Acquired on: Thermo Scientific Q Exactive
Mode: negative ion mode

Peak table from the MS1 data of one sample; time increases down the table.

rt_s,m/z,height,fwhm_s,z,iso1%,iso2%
135,353.234,3.1e5,3,-,-,-
135,278.148,2.9e5,4,-,-,-
135,425.255,2.8e5,4,-,-,-
135,637.519,2.6e5,2,-,-,-
135,253.072,2.3e5,4,-,-,-
135,392.317,6.8e5,5,-,-,-
135,407.317,6.2e5,4,-,-,-
135,626.272,5.3e5,8,-,-,-
135,179.038,4.9e5,30,-,-,-
135,481.426,3.8e5,4,-,-,-
135,424.352,3.2e5,2,-,-,-
135,379.322,3.1e5,3,-,-,-
135,439.271,2.7e5,5,-,-,-
135,364.213,2.5e5,4,-,-,-
135,551.468,2.4e5,6,-,-,-
135,494.394,2.4e5,3,-,-,-
135,495.333,4.2e5,6,-,-,-
135,241.145,4.0e5,6,-,-,-
135,187.061,3.8e5,4,-,-,-
135,98.949,3.1e5,3,-,-,-
135,411.202,3.0e5,5,-,-,-
135,409.332,1.8e6,6,1,30,-
135,367.322,7.3e5,4,-,-,-
135,469.390,7.1e5,3,-,-,-
135,785.497,5.1e5,5,-,-,-
135,281.103,4.7e5,2,-,-,-
135,347.134,4.4e5,5,-,-,-
135,371.281,3.8e5,6,-,-,-
135,243.051,3.6e5,5,-,-,-
135,451.305,3.1e5,7,-,-,-
135,413.145,3.0e5,5,-,-,-
136,312.299,1.6e6,4,-,-,-
136,633.488,1.4e6,4,1,46,-
136,423.348,9.5e5,5,-,-,-
136,468.377,8.2e5,6,-,-,-
136,493.390,5.6e5,6,-,-,-
136,115.921,4.8e5,5,-,-,-
136,629.457,4.4e5,2,-,-,-
136,438.367,3.8e5,4,-,-,-
136,385.114,3.7e5,6,-,-,-
136,263.130,3.6e5,3,-,-,-
136,363.253,3.3e5,2,-,-,-
136,270.144,3.2e5,4,-,-,-
136,509.348,3.1e5,4,-,-,-
136,609.489,1.5e6,3,1,52,-
136,303.434,1.3e6,5,-,-,-
136,399.221,1.2e6,4,-,-,-
136,229.181,1.1e6,9,-,-,-
136,281.398,1.1e6,2,-,-,-
136,363.210,1.0e6,5,-,-,-
136,315.233,8.2e5,3,-,-,-
136,635.505,7.7e5,4,1,48,-
136,481.390,6.6e5,4,-,-,-
136,73.250,6.0e5,3,-,-,-
136,323.295,5.2e5,5,-,-,-
136,383.135,5.1e5,9,-,-,-
136,594.555,3.9e5,2,-,-,-
136,248.146,3.8e5,2,-,-,-
136,355.103,3.4e5,5,-,-,-
136,613.521,1.5e6,4,1,45,-
136,286.604,1.1e6,4,-,-,-
136,304.067,9.1e5,4,-,-,-
136,273.062,8.0e5,7,-,-,-
136,421.227,7.1e5,4,-,-,-
136,581.551,6.3e5,3,-,-,-
136,511.400,5.1e5,4,-,-,-
136,605.458,4.7e5,2,-,-,-
136,84.951,4.4e5,2,-,-,-
136,152.986,4.0e5,3,-,-,-
136,452.347,4.0e5,2,-,-,-
136,341.206,4.0e5,2,-,-,-
136,345.291,3.6e5,1,-,-,-
136,354.301,3.1e5,3,-,-,-
137,246.008,1.6e6,8,-,-,-
137,369.119,6.6e5,9,-,-,-
137,124.991,6.5e5,4,-,-,-
137,203.002,6.1e5,3,-,-,-
137,171.012,6.1e5,3,-,-,-
137,615.535,5.8e5,3,-,-,-
137,415.161,4.0e5,3,-,-,-
137,479.375,3.8e5,5,-,-,-
137,251.023,2.8e5,2,-,-,-
137,265.148,1.4e6,4,-,-,-
137,319.242,1.4e6,5,-,-,-
137,322.184,1.0e6,5,-,-,-
137,96.960,9.8e5,4,-,-,-
137,801.492,8.7e5,2,1,25,-
137,593.551,8.4e5,4,-,-,-
137,116.929,8.2e5,2,-,-,-
137,592.539,6.1e5,2,-,-,-
137,297.063,5.9e5,2,-,-,-
137,249.021,4.9e5,4,-,-,-
137,344.244,4.7e5,2,-,-,-
137,217.018,2.6e5,2,-,-,-
137,314.975,1.6e6,5,-,-,-
137,82.954,9.7e5,5,-,-,-
137,591.536,8.7e5,4,-,-,-
137,327.426,7.5e5,2,-,-,-
137,377.236,7.5e5,6,-,-,-
137,230.013,6.6e5,2,-,-,-
137,539.395,4.5e5,5,-,-,-
137,211.029,2.6e5,3,-,-,-
138,509.385,7.2e5,5,-,-,-
138,299.151,6.1e5,2,-,-,-
138,382.304,5.7e5,5,-,-,-
138,150.056,5.4e5,2,-,-,-
138,359.207,2.9e5,2,-,-,-
138,654.303,2.2e5,6,-,-,-
138,272.195,1.7e6,5,-,-,-
138,289.120,1.3e6,5,-,-,-
138,194.906,1.3e6,3,-,-,-
138,126.905,1.2e6,5,-,-,-
138,553.520,1.0e6,4,1,43,-
138,185.082,9.3e5,2,-,-,-
138,168.066,9.3e5,3,-,-,-
138,480.280,8.7e5,3,-,-,-
138,95.952,6.5e5,2,-,-,-
138,656.425,6.0e5,6,-,-,-
138,320.169,5.7e5,4,-,-,-
138,293.248,5.7e5,5,-,-,-
138,396.320,5.3e5,5,-,-,-
138,383.190,5.2e5,2,-,-,-
138,180.034,4.9e5,2,-,-,-
138,525.416,2.8e5,2,-,-,-
138,288.114,1.5e6,3,-,-,-
138,271.082,1.5e6,10,-,-,-
138,112.972,8.5e5,3,-,-,-
138,453.358,6.3e5,3,-,-,-
138,253.072,6.1e5,14,-,-,-
138,439.379,5.5e5,3,-,-,-
138,135.971,4.4e5,8,-,-,-
138,121.031,3.1e5,6,-,-,-
138,469.281,2.4e5,2,-,-,-
138,446.328,1.3e6,4,-,-,-
138,233.013,1.1e6,2,-,-,-
138,254.623,1.1e6,5,-,-,-
138,257.067,1.0e6,14,-,-,-
138,225.113,6.2e5,12,-,-,-
138,286.185,4.7e5,4,-,-,-
138,267.125,4.5e5,3,-,-,-
138,429.177,4.5e5,9,-,-,-
138,401.146,4.4e5,2,-,-,-
139,403.197,1.5e6,5,-,-,-
139,254.220,1.4e6,2,-,-,-
139,253.108,1.4e6,5,-,-,-
139,231.051,1.0e6,6,-,-,-
139,282.154,9.4e5,5,-,-,-
139,584.476,8.2e5,3,-,-,-
139,287.078,7.6e5,4,-,-,-
139,481.353,7.5e5,5,-,-,-
139,353.124,6.0e5,12,-,-,-
139,331.104,5.8e5,5,-,-,-
139,381.156,5.1e5,7,-,-,-
139,389.159,5.0e5,8,-,-,-
139,395.317,1.7e6,6,-,-,-
139,275.046,1.6e6,3,-,-,-
139,327.110,1.4e6,7,1,35,-
139,351.220,1.3e6,6,-,-,-
139,439.343,1.1e6,6,-,-,-
139,467.338,9.4e5,9,-,-,-
139,384.312,7.9e5,4,-,-,-
139,339.109,7.9e5,7,-,-,-
139,357.119,7.4e5,9,-,-,-
139,337.275,6.0e5,5,-,-,-
139,465.322,5.6e5,4,-,-,-
139,201.077,5.6e5,4,-,-,-
139,437.291,5.4e5,8,-,-,-
139,437.328,5.3e5,3,-,-,-
139,367.140,5.3e5,3,-,-,-
139,365.268,1.7e6,7,-,-,-
139,325.275,1.4e6,5,-,-,-
139,411.312,1.2e6,6,-,-,-
139,309.170,1.1e6,6,-,-,-
139,413.328,1.1e6,5,-,-,-
139,451.343,1.1e6,6,-,-,-
139,284.085,9.3e5,4,-,-,-
139,395.281,8.7e5,7,-,-,-
139,379.286,7.6e5,3,-,-,-
139,919.562,7.4e5,5,-,-,-
139,199.025,7.4e5,2,-,-,-
139,107.050,7.2e5,3,-,-,-
139,348.203,7.1e5,3,-,-,-
139,255.631,7.0e5,4,-,-,-
139,497.349,6.2e5,15,-,-,-
139,323.113,6.0e5,6,-,-,-
139,401.254,5.8e5,4,-,-,-
139,334.188,5.0e5,2,-,-,-
139,481.281,4.9e5,3,-,-,-
139,420.224,4.1e5,3,-,-,-
140,388.156,1.7e6,10,-,-,-
140,427.344,1.2e6,5,-,-,-
140,284.423,1.2e6,4,-,-,-
140,201.150,1.1e6,5,-,-,-
140,303.404,1.0e6,4,-,-,-
140,151.040,1.0e6,4,-,-,-
140,423.311,1.0e6,5,-,-,-
140,525.488,6.5e5,3,-,-,-
140,355.322,6.1e5,4,-,-,-
140,295.082,5.0e5,2,-,-,-
140,453.322,4.9e5,10,-,-,-
